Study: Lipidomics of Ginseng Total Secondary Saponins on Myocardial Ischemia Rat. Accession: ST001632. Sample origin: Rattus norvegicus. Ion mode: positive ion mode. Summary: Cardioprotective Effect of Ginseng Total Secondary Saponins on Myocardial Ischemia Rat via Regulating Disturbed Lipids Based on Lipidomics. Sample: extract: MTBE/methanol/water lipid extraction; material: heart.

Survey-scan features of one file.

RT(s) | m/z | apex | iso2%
423 | 621.303 | 4.7e4 | -
423 | 494.324 | 3.4e4 | -
424 | 665.267 | 1.3e4 | -
424 | 792.595 | 1.0e4 | -
427 | 570.282 | 4.4e4 | -
427 | 679.511 | 1.7e4 | -
427 | 522.283 | 1.6e4 | -
427 | 592.264 | 1.0e4 | -
428 | 815.580 | 1.5e4 | -
431 | 546.283 | 5.1e4 | -
431 | 568.265 | 1.3e4 | -
436 | 494.324 | 4.1e4 | -
438 | 478.322 | 5.1e4 | -
438 | 690.249 | 1.5e4 | -
438 | 630.192 | 1.5e4 | -
438 | 574.313 | 1.1e4 | -
439 | 526.314 | 1.5e4 | -
439 | 509.287 | 9.6e3 | -
444 | 568.339 | 1.1e6 | 4
444 | 590.321 | 1.1e5 | -
445 | 542.322 | 1.1e5 | -
445 | 520.340 | 1.2e6 | -
446 | 1063.671 | 1.1e5 | -
446 | 566.322 | 9.7e4 | -
446 | 544.352 | 1.9e4 | -
447 | 1087.673 | 9.2e4 | -
447 | 520.313 | 2.2e4 | -
447 | 569.335 | 1.9e4 | -
449 | 544.339 | 3.3e6 | 4
449 | 1069.626 | 2.8e5 | 19
450 | 526.293 | 2.0e6 | 5
450 | 1051.578 | 3.4e5 | -
450 | 548.275 | 8.0e4 | -
451 | 478.293 | 1.7e5 | -
453 | 1027.578 | 2.7e5 | 18
453 | 979.578 | 9.1e4 | -
453 | 502.279 | 4.2e4 | -
454 | 1003.578 | 6.8e5 | 15
455 | 502.293 | 2.0e6 | 4
456 | 520.340 | 8.8e5 | -
